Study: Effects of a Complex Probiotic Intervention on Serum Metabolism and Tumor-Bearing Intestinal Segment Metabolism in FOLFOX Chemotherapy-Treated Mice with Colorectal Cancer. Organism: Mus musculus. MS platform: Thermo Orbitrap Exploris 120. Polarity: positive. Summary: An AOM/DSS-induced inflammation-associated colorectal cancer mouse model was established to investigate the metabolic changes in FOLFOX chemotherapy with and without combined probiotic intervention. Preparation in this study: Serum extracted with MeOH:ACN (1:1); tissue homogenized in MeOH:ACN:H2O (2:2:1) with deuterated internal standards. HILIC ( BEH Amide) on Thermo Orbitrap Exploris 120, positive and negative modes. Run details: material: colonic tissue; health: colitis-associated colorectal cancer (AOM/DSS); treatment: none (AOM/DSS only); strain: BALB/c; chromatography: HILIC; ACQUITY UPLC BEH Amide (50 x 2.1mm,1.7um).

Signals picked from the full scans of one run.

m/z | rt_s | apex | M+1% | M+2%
449.243 | 28 | 3.5e5 | - | -
89.060 | 28 | 3.4e5 | - | -
282.142 | 28 | 2.1e5 | - | -
298.116 | 28 | 1.7e5 | - | -
500.275 | 28 | 1.4e5 | - | -
188.082 | 28 | 1.4e5 | - | -
326.169 | 28 | 1.1e5 | - | -
137.071 | 28 | 1.1e5 | - | -
285.098 | 28 | 1.0e5 | - | -
279.097 | 29 | 1.5e6 | 13 | -
256.175 | 29 | 9.3e5 | - | -
102.055 | 29 | 5.5e5 | - | -
318.148 | 29 | 3.5e5 | - | -
312.153 | 29 | 1.2e5 | - | -
283.175 | 30 | 1.8e6 | - | -
131.118 | 30 | 1.6e6 | - | -
86.096 | 30 | 8.6e5 | - | -
328.233 | 30 | 6.7e5 | - | -
300.191 | 30 | 5.6e5 | - | -
218.211 | 30 | 5.5e5 | - | -
349.208 | 30 | 4.8e5 | - | -
290.171 | 30 | 4.6e5 | - | -
305.157 | 30 | 4.3e5 | - | -
321.131 | 30 | 3.0e5 | - | -
168.025 | 30 | 2.5e5 | - | -
184.003 | 30 | 2.5e5 | - | -
187.144 | 30 | 2.1e5 | - | -
304.150 | 30 | 2.1e5 | - | -
397.271 | 30 | 1.8e5 | - | -
286.139 | 30 | 1.7e5 | - | -
328.127 | 30 | 1.6e5 | - | -
278.117 | 30 | 1.6e5 | - | -
147.055 | 30 | 1.5e5 | - | -
74.099 | 30 | 1.4e5 | - | -
188.176 | 30 | 1.3e5 | - | -
89.107 | 30 | 9.8e4 | - | -
290.269 | 30 | 1.3e6 | 19 | -
246.152 | 30 | 1.1e6 | 12 | -
235.129 | 30 | 1.1e6 | - | -
214.155 | 30 | 6.8e5 | - | -
235.108 | 30 | 4.6e5 | - | -
129.066 | 30 | 3.1e5 | - | -
296.158 | 30 | 2.7e5 | - | -
110.071 | 30 | 2.4e5 | - | -
312.132 | 30 | 2.3e5 | - | -
154.122 | 30 | 2.2e5 | - | -
249.157 | 30 | 2.2e5 | - | -
383.255 | 30 | 2.0e5 | - | -
101.071 | 30 | 1.9e5 | - | -
217.118 | 30 | 1.6e5 | - | -
156.102 | 30 | 1.5e5 | - | -
200.902 | 30 | 1.4e5 | - | -
244.136 | 30 | 1.3e5 | - | -
163.123 | 30 | 1.2e5 | - | -
75.055 | 30 | 1.2e5 | - | -
186.066 | 30 | 1.0e5 | - | -
205.118 | 31 | 1.6e6 | - | -
380.279 | 31 | 1.4e6 | 25 | -
375.214 | 31 | 1.0e6 | 22 | -
335.221 | 31 | 8.6e5 | 20 | -
391.188 | 31 | 7.7e5 | 23 | -
298.274 | 31 | 7.2e5 | - | -
317.211 | 31 | 6.4e5 | 19 | -
155.081 | 31 | 5.9e5 | - | -
272.233 | 31 | 5.0e5 | - | -
352.248 | 31 | 4.7e5 | - | -
370.259 | 31 | 4.5e5 | 25 | 61
280.263 | 31 | 3.9e5 | - | -
209.165 | 31 | 2.9e5 | - | -
113.071 | 31 | 2.7e5 | - | -
603.181 | 31 | 2.6e5 | - | -
365.157 | 31 | 2.6e5 | - | -
353.232 | 31 | 2.1e5 | - | -
587.208 | 31 | 1.9e5 | - | -
257.149 | 31 | 1.9e5 | - | -
320.269 | 31 | 1.6e5 | - | -
349.183 | 31 | 1.6e5 | - | -
185.128 | 31 | 1.4e5 | - | -
163.050 | 31 | 1.3e5 | - | -
172.152 | 31 | 1.0e5 | - | -
398.290 | 32 | 1.8e6 | 24 | -
581.239 | 32 | 6.5e5 | 34 | -
327.201 | 32 | 6.1e5 | - | -
184.928 | 32 | 3.4e5 | - | -
229.154 | 32 | 2.5e5 | - | -
494.898 | 32 | 2.1e5 | - | -
239.034 | 32 | 1.9e5 | - | -
400.307 | 32 | 1.9e5 | - | -
317.088 | 32 | 1.7e5 | - | -
337.237 | 32 | 1.7e5 | - | -
380.947 | 32 | 1.6e5 | - | -
122.071 | 32 | 1.5e5 | - | -
319.227 | 32 | 1.3e5 | - | -
393.922 | 32 | 1.1e5 | - | -
250.956 | 32 | 1.6e6 | 7 | -
234.982 | 32 | 1.3e6 | 7 | -
108.055 | 32 | 1.3e6 | 6 | -
462.950 | 32 | 1.2e6 | 14 | 9
178.971 | 32 | 9.0e5 | - | -
478.924 | 32 | 7.8e5 | 14 | 16
162.998 | 32 | 6.2e5 | - | -
446.976 | 32 | 6.0e5 | 14 | -
266.930 | 32 | 4.5e5 | - | -
337.085 | 32 | 4.1e5 | - | -
194.945 | 32 | 3.7e5 | - | -
168.954 | 32 | 3.1e5 | - | -
396.921 | 32 | 2.7e5 | - | -
223.056 | 32 | 2.4e5 | - | -
296.099 | 32 | 2.1e5 | - | -
674.943 | 32 | 2.0e5 | - | -
364.186 | 32 | 2.0e5 | - | -
371.228 | 32 | 2.0e5 | - | -
409.184 | 32 | 1.9e5 | - | -
690.917 | 32 | 1.8e5 | - | -
412.895 | 32 | 1.8e5 | - | -
416.285 | 32 | 1.7e5 | - | -
125.107 | 32 | 1.6e5 | - | -
334.197 | 32 | 1.5e5 | - | -
198.007 | 32 | 1.4e5 | - | -
393.206 | 32 | 1.0e5 | - | -
201.123 | 33 | 1.1e6 | - | -
717.570 | 33 | 5.3e5 | - | -
231.134 | 33 | 5.1e5 | - | -
115.050 | 33 | 3.1e5 | - | -
754.523 | 33 | 2.7e5 | - | -
232.137 | 33 | 2.4e5 | - | -
276.155 | 33 | 2.2e5 | - | -
310.140 | 33 | 2.1e5 | - | -
135.044 | 33 | 2.0e5 | - | -
296.135 | 33 | 1.8e5 | - | -
179.118 | 33 | 1.8e5 | - | -
152.070 | 33 | 1.6e5 | - | -
144.982 | 33 | 1.4e5 | - | -
84.044 | 33 | 1.3e5 | - | -
120.102 | 33 | 1.2e5 | - | -
362.174 | 33 | 1.1e5 | - | -
165.051 | 34 | 1.9e6 | - | -
140.002 | 34 | 8.7e5 | - | -
117.102 | 34 | 6.9e5 | - | -
242.284 | 34 | 6.6e5 | - | -
330.202 | 34 | 6.5e5 | - | -
246.144 | 34 | 5.9e5 | - | -
175.144 | 34 | 4.4e5 | - | -
85.076 | 34 | 3.1e5 | - | -
124.024 | 34 | 2.9e5 | - | -
87.055 | 34 | 2.7e5 | - | -
70.029 | 34 | 2.7e5 | - | -
167.048 | 34 | 2.5e5 | - | -
286.176 | 34 | 2.1e5 | - | -
127.086 | 34 | 2.0e5 | - | -
162.066 | 34 | 1.9e5 | - | -
175.118 | 34 | 1.8e5 | - | -
184.133 | 34 | 1.6e5 | - | -
155.118 | 34 | 1.6e5 | - | -
97.039 | 34 | 1.5e5 | - | -
268.126 | 34 | 1.5e5 | - | -
302.088 | 34 | 1.3e5 | - | -
137.107 | 34 | 1.3e5 | - | -
126.022 | 34 | 1.2e5 | - | -
260.160 | 34 | 7.3e5 | - | -
104.992 | 34 | 3.7e5 | - | -
183.061 | 34 | 3.6e5 | - | -
142.035 | 34 | 2.4e5 | - | -
116.143 | 34 | 1.4e5 | - | -
850.669 | 35 | 1.9e6 | - | -
844.620 | 35 | 1.6e6 | - | -
800.556 | 35 | 9.5e5 | - | -
847.642 | 35 | 8.4e5 | - | -
92.845 | 36 | 1.9e6 | - | -
88.401 | 36 | 1.8e6 | - | -
92.510 | 36 | 1.6e6 | - | -
872.554 | 36 | 1.4e6 | - | -
221.113 | 36 | 1.3e6 | - | -
92.958 | 36 | 1.3e6 | - | -
520.332 | 36 | 1.3e6 | - | -
93.069 | 36 | 7.1e5 | - | -
92.286 | 36 | 6.7e5 | - | -
93.182 | 36 | 5.8e5 | - | -
844.524 | 36 | 1.8e6 | 50 | -
83.394 | 36 | 1.3e6 | - | -
83.170 | 36 | 1.1e6 | - | -
85.511 | 36 | 8.4e5 | - | -
89.395 | 36 | 5.6e5 | - | -
83.618 | 36 | 5.2e5 | - | -
83.506 | 36 | 5.1e5 | - | -
88.510 | 36 | 4.5e5 | - | -
722.511 | 37 | 1.7e6 | 42 | -
86.729 | 37 | 1.4e6 | - | -
800.611 | 37 | 1.2e6 | 48 | -
90.291 | 37 | 8.4e5 | - | -
564.358 | 37 | 7.4e5 | - | -
710.511 | 37 | 6.8e5 | 54 | -
80.615 | 37 | 6.2e5 | - | -
90.402 | 37 | 4.6e5 | - | -
195.644 | 37 | 4.3e5 | - | -
154.086 | 37 | 4.0e5 | - | -
88.062 | 37 | 3.2e5 | - | -
82.509 | 37 | 3.1e5 | - | -
824.553 | 38 | 1.8e6 | 44 | -
184.073 | 38 | 1.1e6 | - | -
82.733 | 38 | 8.7e5 | - | -
85.395 | 38 | 8.0e5 | - | -
87.624 | 38 | 7.2e5 | - | -
82.844 | 38 | 4.6e5 | - | -
789.521 | 38 | 4.2e5 | - | -
85.172 | 38 | 3.7e5 | - | -
85.507 | 38 | 3.4e5 | - | -
85.843 | 38 | 2.8e5 | - | -
84.062 | 38 | 1.8e6 | - | -
81.506 | 38 | 1.6e6 | - | -
82.957 | 38 | 1.5e6 | - | -
84.733 | 38 | 1.1e6 | - | -
714.542 | 38 | 7.1e5 | - | -
370.258 | 38 | 6.7e5 | - | -
83.068 | 38 | 6.7e5 | - | -
783.068 | 38 | 4.7e5 | - | -
784.074 | 38 | 4.0e5 | - | -
83.838 | 38 | 3.8e5 | - | -
168.065 | 38 | 3.6e5 | - | -
712.524 | 38 | 3.4e5 | - | -
84.947 | 38 | 3.4e5 | - | -
189.644 | 38 | 3.3e5 | - | -
190.148 | 38 | 2.8e5 | - | -
795.513 | 38 | 2.3e5 | - | -
82.953 | 39 | 6.6e5 | - | -
771.067 | 39 | 6.4e5 | - | -
762.502 | 39 | 6.1e5 | - | -
608.383 | 39 | 5.0e5 | - | -
698.510 | 39 | 4.4e5 | 45 | -
688.525 | 39 | 4.1e5 | 42 | -
82.281 | 39 | 3.4e5 | - | -
88.503 | 39 | 2.0e5 | - | -
81.171 | 40 | 1.5e6 | - | -
79.842 | 40 | 7.9e5 | - | -
752.519 | 40 | 6.0e5 | 76 | -
768.495 | 40 | 4.4e5 | - | -
79.953 | 40 | 3.1e5 | - | -
83.064 | 40 | 2.7e5 | - | -
183.140 | 40 | 2.2e5 | - | -
366.336 | 40 | 1.5e6 | 25 | -
674.510 | 40 | 1.3e6 | 37 | -
285.289 | 40 | 1.0e6 | 12 | -
256.299 | 40 | 9.7e5 | - | -
199.001 | 40 | 6.8e5 | - | -
652.411 | 40 | 5.4e5 | 28 | -
82.729 | 40 | 4.8e5 | - | -
364.320 | 40 | 3.5e5 | - | -
81.842 | 40 | 3.4e5 | - | -
184.056 | 40 | 2.7e5 | - | -
727.507 | 40 | 2.4e5 | - | -
82.505 | 40 | 1.7e5 | - | -
331.197 | 40 | 1.7e5 | - | -
78.061 | 40 | 1.6e5 | - | -
184.206 | 41 | 6.4e5 | - | -
676.526 | 41 | 6.2e5 | 55 | -
79.838 | 41 | 5.1e5 | - | -
318.278 | 41 | 5.0e5 | - | -
80.062 | 41 | 4.6e5 | - | -
511.302 | 41 | 3.4e5 | - | -
757.052 | 41 | 3.0e5 | - | -
338.305 | 41 | 2.4e5 | - | -
79.949 | 41 | 2.3e5 | - | -
769.051 | 41 | 1.9e5 | - | -
80.173 | 41 | 1.7e5 | - | -
714.506 | 42 | 1.4e6 | 38 | -
78.505 | 42 | 1.4e6 | - | -
180.086 | 42 | 1.1e6 | - | -
702.506 | 42 | 6.1e5 | - | -
78.616 | 42 | 5.5e5 | - | -
78.281 | 42 | 5.4e5 | - | -
703.509 | 42 | 5.3e5 | - | -
712.489 | 42 | 2.6e5 | - | -
509.286 | 42 | 2.4e5 | - | -
79.614 | 42 | 2.3e5 | - | -
78.392 | 42 | 2.3e5 | - | -
204.098 | 42 | 2.2e5 | - | -
759.066 | 42 | 1.8e5 | - | -
700.490 | 42 | 1.4e5 | - | -
228.268 | 42 | 9.5e5 | - | -
353.232 | 42 | 5.7e5 | 27 | -
300.191 | 42 | 5.1e5 | - | -
678.542 | 42 | 3.8e5 | 39 | -
744.494 | 42 | 3.4e5 | 67 | -
104.992 | 42 | 2.9e5 | - | -
326.232 | 42 | 2.6e5 | - | -
79.725 | 42 | 1.0e5 | - | -
696.437 | 43 | 3.7e5 | - | -
381.263 | 43 | 2.8e5 | - | -
742.477 | 43 | 2.1e5 | - | -
218.150 | 43 | 2.0e5 | - | -
745.052 | 43 | 1.7e5 | - | -
628.500 | 43 | 1.7e5 | - | -
286.310 | 43 | 1.7e5 | - | -
122.071 | 43 | 1.2e5 | - | -
195.122 | 43 | 1.2e5 | - | -
317.211 | 43 | 1.1e5 | - | -
690.505 | 44 | 1.8e6 | 37 | -
113.071 | 44 | 1.1e6 | - | -
688.491 | 44 | 7.7e5 | 50 | -
108.055 | 44 | 7.0e5 | - | -
99.055 | 44 | 6.2e5 | - | -
381.188 | 44 | 4.1e5 | - | -
664.527 | 44 | 3.8e5 | 47 | -
302.171 | 44 | 2.8e5 | - | -
85.076 | 44 | 2.8e5 | - | -
676.490 | 44 | 2.3e5 | - | -
150.055 | 44 | 2.3e5 | - | -
262.139 | 44 | 2.0e5 | - | -
371.290 | 44 | 1.4e5 | - | -
750.597 | 44 | 1.4e5 | - | -
214.253 | 44 | 1.3e5 | - | -
174.074 | 44 | 1.2e5 | - | -
174.066 | 44 | 1.2e5 | - | -
337.273 | 44 | 1.2e5 | - | -
826.596 | 44 | 3.3e5 | 56 | -
175.086 | 44 | 2.5e5 | - | -
81.045 | 44 | 2.2e5 | - | -
169.076 | 44 | 1.9e5 | - | -
320.144 | 44 | 1.1e5 | - | -
177.087 | 45 | 9.3e5 | - | -
274.274 | 45 | 8.4e5 | 20 | -
212.118 | 45 | 7.4e5 | - | -
217.118 | 45 | 6.2e5 | - | -
187.107 | 45 | 5.1e5 | - | -
125.071 | 45 | 3.5e5 | - | -
163.042 | 45 | 3.1e5 | - | -
270.315 | 45 | 2.9e5 | - | -
299.079 | 45 | 2.8e5 | - | -
379.248 | 45 | 1.6e5 | - | -
233.092 | 45 | 1.2e5 | - | -
145.097 | 45 | 1.2e5 | - | -
500.303 | 45 | 1.0e5 | - | -
226.180 | 46 | 1.1e6 | 12 | -
244.190 | 46 | 8.3e5 | - | -
99.092 | 46 | 5.8e5 | - | -
398.290 | 46 | 4.1e5 | 24 | -
306.118 | 46 | 3.6e5 | - | -
159.076 | 46 | 3.1e5 | - | -
140.082 | 46 | 2.6e5 | - | -
171.055 | 46 | 2.5e5 | - | -
100.076 | 46 | 1.9e5 | - | -
167.081 | 46 | 1.9e5 | - | -
100.112 | 46 | 1.7e5 | - | -
257.066 | 46 | 1.6e5 | - | -
529.529 | 46 | 1.4e5 | - | -
200.128 | 46 | 1.2e5 | - | -
365.203 | 46 | 1.1e5 | - | -
152.070 | 46 | 1.0e5 | - | -
251.077 | 46 | 1.3e6 | 10 | -
173.071 | 46 | 9.4e5 | - | -
191.081 | 46 | 3.0e5 | - | -
110.071 | 46 | 2.3e5 | - | -
296.135 | 46 | 1.8e5 | - | -
130.086 | 46 | 1.7e5 | - | -
167.093 | 46 | 1.5e5 | - | -
495.307 | 46 | 1.0e5 | - | -
70.029 | 47 | 9.3e5 | - | -
400.305 | 47 | 8.7e5 | 20 | -
281.095 | 47 | 7.9e5 | 15 | -
337.237 | 47 | 3.7e5 | - | -
287.077 | 47 | 2.1e5 | - | -
289.033 | 47 | 2.0e5 | - | -
206.066 | 47 | 1.5e5 | - | -
372.274 | 47 | 1.5e5 | - | -
198.185 | 47 | 1.5e5 | - | -
802.595 | 47 | 1.4e5 | - | -
273.059 | 47 | 1.4e5 | - | -
650.476 | 47 | 1.2e5 | - | -
319.226 | 47 | 1.0e5 | - | -
535.301 | 47 | 1.0e5 | - | -
232.129 | 48 | 9.8e5 | - | -
166.050 | 48 | 6.1e5 | - | -
214.118 | 48 | 5.4e5 | - | -
215.102 | 48 | 3.6e5 | - | -
513.318 | 48 | 2.9e5 | - | -
104.070 | 48 | 1.5e5 | - | -
316.321 | 48 | 1.3e5 | - | -
320.294 | 48 | 5.3e5 | 24 | -
242.284 | 48 | 4.3e5 | - | -
291.080 | 48 | 4.0e5 | - | -
149.071 | 48 | 2.8e5 | - | -
177.066 | 48 | 2.1e5 | - | -
868.643 | 48 | 1.6e5 | 50 | -
162.077 | 48 | 1.4e5 | - | -
533.285 | 48 | 1.2e5 | - | -
426.148 | 48 | 1.2e5 | - | -
401.262 | 48 | 1.1e5 | - | -
493.291 | 48 | 1.1e5 | - | -
189.066 | 49 | 4.8e5 | - | -
274.093 | 49 | 2.6e5 | - | -
349.154 | 49 | 2.2e5 | - | -
660.512 | 49 | 2.1e5 | 40 | -
267.108 | 49 | 1.7e5 | - | -
545.271 | 49 | 1.4e5 | - | -
199.939 | 49 | 1.3e5 | - | -
357.275 | 49 | 1.3e5 | - | -
211.119 | 49 | 1.3e5 | - | -
200.237 | 50 | 4.7e5 | - | -
248.124 | 50 | 3.6e5 | - | -
282.119 | 50 | 2.9e5 | - | -
